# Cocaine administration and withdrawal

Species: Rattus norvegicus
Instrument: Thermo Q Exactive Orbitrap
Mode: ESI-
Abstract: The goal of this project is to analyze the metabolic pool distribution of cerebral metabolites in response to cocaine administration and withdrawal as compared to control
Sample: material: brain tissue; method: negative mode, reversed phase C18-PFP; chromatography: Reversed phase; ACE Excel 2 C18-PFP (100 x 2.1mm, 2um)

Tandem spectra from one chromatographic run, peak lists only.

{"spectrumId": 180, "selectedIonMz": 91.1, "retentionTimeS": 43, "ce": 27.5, "peaks": [[59.1, 2], [71.1, 3], [89.1, 3], [91.1, 100]]}

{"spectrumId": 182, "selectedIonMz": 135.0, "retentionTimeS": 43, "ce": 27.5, "peaks": [[91.0, 100], [134.7, 17]]}

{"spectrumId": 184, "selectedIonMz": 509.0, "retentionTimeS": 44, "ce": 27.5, "peaks": [[167.0, 100]]}

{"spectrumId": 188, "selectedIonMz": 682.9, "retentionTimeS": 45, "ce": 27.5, "peaks": [[221.1, 3], [281.1, 5], [323.0, 4], [340.9, 100], [502.8, 8], [604.9, 3], [622.9, 13]]}

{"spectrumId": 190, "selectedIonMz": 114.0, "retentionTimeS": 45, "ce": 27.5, "peaks": [[114.1, 100]]}

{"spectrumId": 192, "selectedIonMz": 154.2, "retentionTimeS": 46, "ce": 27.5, "peaks": [[72.0, 1], [93.0, 2], [108.2, 1], [108.9, 2], [110.0, 2], [118.1, 1], [136.0, 25], [137.0, 21], [138.1, 1], [154.0, 100]]}

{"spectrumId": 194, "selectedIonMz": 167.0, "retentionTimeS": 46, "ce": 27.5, "peaks": [[102.1, 2], [107.0, 8], [123.9, 46], [125.0, 1], [167.0, 100]]}

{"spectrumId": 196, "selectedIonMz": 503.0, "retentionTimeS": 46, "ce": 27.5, "peaks": [[161.1, 2], [179.0, 11], [221.0, 23], [262.2, 3], [262.9, 13], [280.8, 28], [341.0, 3], [400.9, 2], [425.0, 100], [442.9, 3], [467.0, 4], [485.0, 65]]}

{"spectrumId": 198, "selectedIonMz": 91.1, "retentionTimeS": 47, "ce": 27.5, "peaks": [[59.0, 3], [71.0, 3], [88.9, 2], [91.1, 100]]}

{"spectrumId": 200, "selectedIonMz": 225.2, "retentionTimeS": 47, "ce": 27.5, "peaks": [[88.0, 4], [110.0, 3], [154.0, 100], [155.0, 5], [163.0, 27], [164.1, 2], [181.1, 6], [207.0, 9], [208.0, 3]]}

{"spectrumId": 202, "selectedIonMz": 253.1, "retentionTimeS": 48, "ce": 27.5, "peaks": [[87.0, 5], [89.0, 26], [91.0, 13], [101.0, 35], [112.9, 26], [118.9, 32], [124.9, 3], [131.0, 11], [142.9, 43], [149.0, 6], [150.9, 13], [160.3, 5], [161.0, 39], [178.9, 100]]}

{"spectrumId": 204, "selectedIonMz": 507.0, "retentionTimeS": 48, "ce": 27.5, "peaks": [[253.0, 100]]}

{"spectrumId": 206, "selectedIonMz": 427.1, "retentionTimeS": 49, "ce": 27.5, "peaks": [[131.0, 4], [173.2, 100]]}

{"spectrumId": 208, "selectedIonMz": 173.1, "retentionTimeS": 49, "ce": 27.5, "peaks": [[113.0, 3], [129.1, 3], [131.0, 100], [155.0, 7], [173.0, 30]]}

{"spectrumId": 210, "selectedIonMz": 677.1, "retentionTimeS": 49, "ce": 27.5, "peaks": [[221.0, 6], [281.0, 5], [323.1, 3], [340.5, 5], [341.1, 41], [383.3, 3], [424.9, 28], [443.0, 5], [484.9, 8], [503.0, 100]]}

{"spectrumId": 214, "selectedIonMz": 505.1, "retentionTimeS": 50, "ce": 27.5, "peaks": [[160.8, 9], [179.0, 37], [180.0, 15], [221.0, 6], [222.1, 7], [281.1, 5], [281.9, 7], [323.1, 19], [324.2, 27], [341.0, 51], [342.0, 100], [343.2, 5], [425.9, 35], [485.9, 14]]}

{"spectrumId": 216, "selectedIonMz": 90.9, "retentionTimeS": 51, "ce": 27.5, "peaks": [[59.0, 6], [71.0, 9], [89.0, 4], [90.9, 100]]}

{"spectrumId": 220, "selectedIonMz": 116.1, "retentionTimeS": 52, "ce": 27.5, "peaks": [[116.1, 100]]}

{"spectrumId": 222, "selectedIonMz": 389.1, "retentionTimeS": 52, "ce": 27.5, "peaks": [[165.1, 52], [285.1, 36], [328.0, 18], [329.0, 2], [372.0, 100], [373.1, 3]]}

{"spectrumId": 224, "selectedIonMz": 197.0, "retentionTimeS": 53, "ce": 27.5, "peaks": [[134.0, 5], [140.0, 2], [153.9, 100], [164.9, 41], [178.1, 2], [179.0, 3]]}

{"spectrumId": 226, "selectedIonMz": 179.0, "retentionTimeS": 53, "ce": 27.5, "peaks": [[135.2, 2], [136.1, 29], [137.1, 1], [142.9, 1], [151.0, 3], [161.0, 2], [179.0, 100]]}

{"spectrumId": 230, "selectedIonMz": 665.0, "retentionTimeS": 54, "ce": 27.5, "peaks": [[280.9, 2], [304.0, 2], [340.3, 2], [341.0, 26], [383.2, 32], [424.9, 44], [442.9, 19], [502.9, 10], [545.2, 3], [587.2, 92], [604.7, 4], [605.3, 2], [629.0, 3], [647.0, 100]]}

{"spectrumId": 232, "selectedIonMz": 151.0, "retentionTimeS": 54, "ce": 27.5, "peaks": [[108.0, 7], [150.9, 100]]}

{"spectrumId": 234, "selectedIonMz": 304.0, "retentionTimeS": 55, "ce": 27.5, "peaks": [[149.0, 5], [150.9, 13], [178.0, 3], [180.1, 3], [222.0, 6], [224.0, 100], [225.1, 9], [260.0, 4]]}

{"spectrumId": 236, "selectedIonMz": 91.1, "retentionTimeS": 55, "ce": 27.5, "peaks": [[59.0, 7], [71.0, 8], [89.0, 5], [90.9, 100]]}

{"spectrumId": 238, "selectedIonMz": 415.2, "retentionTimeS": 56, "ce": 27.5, "peaks": [[130.9, 3], [143.1, 13], [160.9, 9], [179.0, 41], [179.8, 2], [219.0, 3], [235.1, 14], [253.1, 60], [254.1, 3], [262.0, 100], [263.0, 11], [397.2, 3]]}

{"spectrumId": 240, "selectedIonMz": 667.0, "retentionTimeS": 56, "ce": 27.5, "peaks": [[323.0, 9], [324.1, 6], [340.9, 70], [342.0, 22], [424.9, 16], [426.0, 5], [503.0, 100], [504.0, 48], [545.2, 6], [546.2, 6], [587.0, 8], [588.1, 9], [604.9, 15], [606.0, 12]]}

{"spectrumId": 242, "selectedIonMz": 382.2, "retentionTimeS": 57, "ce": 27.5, "peaks": [[114.9, 4], [134.0, 14], [206.0, 100], [207.1, 9], [232.0, 4], [250.0, 31], [251.1, 3], [266.1, 14], [267.2, 3], [364.1, 5]]}

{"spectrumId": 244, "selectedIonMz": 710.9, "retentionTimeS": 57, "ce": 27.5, "peaks": [[214.2, 9], [233.0, 25], [236.8, 11], [292.2, 10], [294.0, 36], [295.9, 18], [323.0, 6], [355.2, 14], [382.2, 19], [537.1, 5], [651.1, 6], [664.8, 100], [689.0, 11], [692.5, 19]]}

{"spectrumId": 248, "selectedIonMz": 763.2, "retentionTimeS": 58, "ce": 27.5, "peaks": [[323.1, 29], [341.0, 63], [346.2, 28], [347.3, 7], [383.0, 19], [424.7, 18], [503.0, 46], [504.0, 10], [545.2, 100], [546.3, 9], [587.1, 23], [601.2, 9], [703.3, 8], [745.2, 30]]}

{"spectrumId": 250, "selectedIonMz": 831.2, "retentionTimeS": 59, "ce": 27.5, "peaks": [[415.2, 100]]}

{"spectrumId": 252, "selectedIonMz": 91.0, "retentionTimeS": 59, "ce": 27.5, "peaks": [[58.9, 6], [70.9, 9], [89.0, 4], [91.0, 100]]}

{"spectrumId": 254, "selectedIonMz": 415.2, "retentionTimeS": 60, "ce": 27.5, "peaks": [[118.9, 2], [131.0, 4], [143.0, 10], [161.0, 13], [178.9, 100], [221.1, 33], [235.2, 9], [250.8, 3], [253.0, 10], [262.9, 4], [280.8, 12], [323.1, 8], [340.9, 16]]}

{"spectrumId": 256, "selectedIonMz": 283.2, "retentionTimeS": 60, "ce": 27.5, "peaks": [[150.9, 100], [152.0, 6]]}

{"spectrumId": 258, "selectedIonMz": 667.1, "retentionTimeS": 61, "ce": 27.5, "peaks": [[323.1, 9], [340.9, 62], [342.1, 25], [383.2, 19], [425.0, 17], [442.8, 17], [443.9, 8], [485.1, 19], [486.2, 7], [503.0, 100], [504.1, 73], [587.1, 10], [588.1, 12], [606.0, 13]]}

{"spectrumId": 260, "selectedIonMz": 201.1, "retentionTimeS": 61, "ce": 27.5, "peaks": [[156.1, 100]]}

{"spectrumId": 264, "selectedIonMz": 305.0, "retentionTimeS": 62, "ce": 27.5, "peaks": [[110.9, 100]]}

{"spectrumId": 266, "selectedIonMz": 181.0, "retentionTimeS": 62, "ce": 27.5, "peaks": [[121.9, 5], [136.9, 4], [137.9, 64], [139.0, 3], [181.0, 100]]}

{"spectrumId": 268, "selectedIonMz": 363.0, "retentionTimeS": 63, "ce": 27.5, "peaks": [[180.9, 100]]}

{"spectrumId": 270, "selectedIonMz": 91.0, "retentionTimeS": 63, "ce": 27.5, "peaks": [[59.0, 7], [70.9, 9], [89.0, 4], [91.0, 100]]}

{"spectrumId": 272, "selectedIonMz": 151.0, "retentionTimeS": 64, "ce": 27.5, "peaks": [[50.2, 16], [93.1, 1], [94.1, 1], [100.0, 30], [107.0, 1], [123.1, 1], [135.9, 3], [142.6, 3], [147.9, 1], [150.9, 100]]}

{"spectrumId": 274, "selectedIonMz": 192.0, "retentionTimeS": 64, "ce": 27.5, "peaks": [[148.0, 100]]}

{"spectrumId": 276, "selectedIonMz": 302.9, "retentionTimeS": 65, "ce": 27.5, "peaks": [[151.0, 100], [206.0, 4], [223.0, 3], [230.0, 17], [242.1, 2], [268.1, 4], [286.0, 96]]}

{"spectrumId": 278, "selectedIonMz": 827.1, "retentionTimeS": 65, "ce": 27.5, "peaks": [[323.1, 100], [340.9, 3], [443.1, 3], [502.1, 3], [503.0, 31], [545.2, 14], [586.9, 36], [604.3, 4], [604.9, 10], [664.9, 73], [707.2, 18], [749.2, 27], [767.1, 12], [809.0, 3]]}

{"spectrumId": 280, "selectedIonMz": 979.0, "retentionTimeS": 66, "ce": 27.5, "peaks": [[323.0, 9], [502.8, 5], [587.0, 3], [664.6, 4], [665.2, 21], [707.3, 5], [749.1, 7], [766.5, 3], [767.1, 7], [827.0, 100]]}

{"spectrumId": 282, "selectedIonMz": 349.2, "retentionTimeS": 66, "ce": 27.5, "peaks": [[145.2, 3], [187.1, 76], [259.1, 100], [289.2, 3], [313.2, 3], [331.1, 3]]}

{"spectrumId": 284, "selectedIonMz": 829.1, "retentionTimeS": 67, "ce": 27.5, "peaks": [[323.1, 14], [340.9, 21], [502.9, 48], [504.1, 20], [545.2, 12], [587.0, 17], [588.1, 10], [605.0, 25], [606.1, 10], [665.1, 100], [666.0, 39], [707.3, 10], [750.2, 13], [767.0, 10]]}

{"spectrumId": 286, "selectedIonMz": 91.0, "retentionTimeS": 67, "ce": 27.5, "peaks": [[58.9, 6], [71.0, 10], [89.0, 5], [90.9, 100]]}

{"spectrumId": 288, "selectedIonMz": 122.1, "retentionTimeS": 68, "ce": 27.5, "peaks": [[77.0, 1], [78.0, 7], [121.9, 100]]}

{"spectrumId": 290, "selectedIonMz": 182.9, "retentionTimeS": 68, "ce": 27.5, "peaks": [[164.9, 100]]}

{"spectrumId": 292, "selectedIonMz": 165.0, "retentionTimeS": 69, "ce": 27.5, "peaks": [[121.0, 3], [137.0, 85], [138.0, 4], [149.0, 4], [164.9, 100]]}

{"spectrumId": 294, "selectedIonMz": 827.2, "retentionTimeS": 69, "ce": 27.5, "peaks": [[340.9, 11], [383.1, 7], [442.3, 2], [443.0, 8], [485.2, 6], [503.0, 56], [545.2, 4], [586.9, 14], [604.8, 4], [665.1, 100], [707.2, 10], [749.0, 33], [767.0, 17]]}

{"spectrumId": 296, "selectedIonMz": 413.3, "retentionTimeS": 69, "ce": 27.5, "peaks": [[143.2, 10], [161.1, 100], [189.0, 8], [233.1, 10], [252.0, 11], [323.3, 28], [324.1, 12], [338.5, 10], [341.0, 39], [353.1, 34], [369.6, 7], [381.5, 12], [383.0, 53], [395.2, 9]]}

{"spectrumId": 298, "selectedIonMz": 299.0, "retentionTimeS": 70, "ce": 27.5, "peaks": [[167.0, 100]]}

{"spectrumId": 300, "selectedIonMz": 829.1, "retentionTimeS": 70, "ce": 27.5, "peaks": [[323.2, 46], [324.1, 8], [503.0, 47], [504.0, 15], [545.1, 11], [587.0, 23], [587.9, 10], [605.0, 13], [665.1, 100], [666.1, 46], [749.1, 19], [750.2, 17], [767.0, 15], [768.2, 10]]}

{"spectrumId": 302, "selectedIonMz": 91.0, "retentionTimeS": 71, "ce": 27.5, "peaks": [[59.0, 6], [70.9, 11], [88.9, 4], [90.9, 100]]}

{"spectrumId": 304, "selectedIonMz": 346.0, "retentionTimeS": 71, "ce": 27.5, "peaks": [[210.9, 100], [212.0, 3]]}

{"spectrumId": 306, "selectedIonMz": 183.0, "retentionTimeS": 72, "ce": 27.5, "peaks": [[138.9, 5], [165.0, 100]]}

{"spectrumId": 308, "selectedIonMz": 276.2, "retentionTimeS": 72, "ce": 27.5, "peaks": [[100.9, 54], [114.0, 29], [143.0, 2], [156.0, 7], [160.9, 93], [186.0, 100], [187.1, 5], [214.0, 6], [216.1, 10], [257.2, 4], [258.0, 10]]}

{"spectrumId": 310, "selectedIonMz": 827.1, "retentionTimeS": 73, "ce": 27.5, "peaks": [[341.0, 13], [383.2, 6], [443.0, 10], [485.1, 6], [503.0, 62], [545.2, 6], [587.0, 16], [605.0, 7], [665.0, 100], [707.4, 13], [749.0, 33], [766.5, 4], [767.1, 19]]}
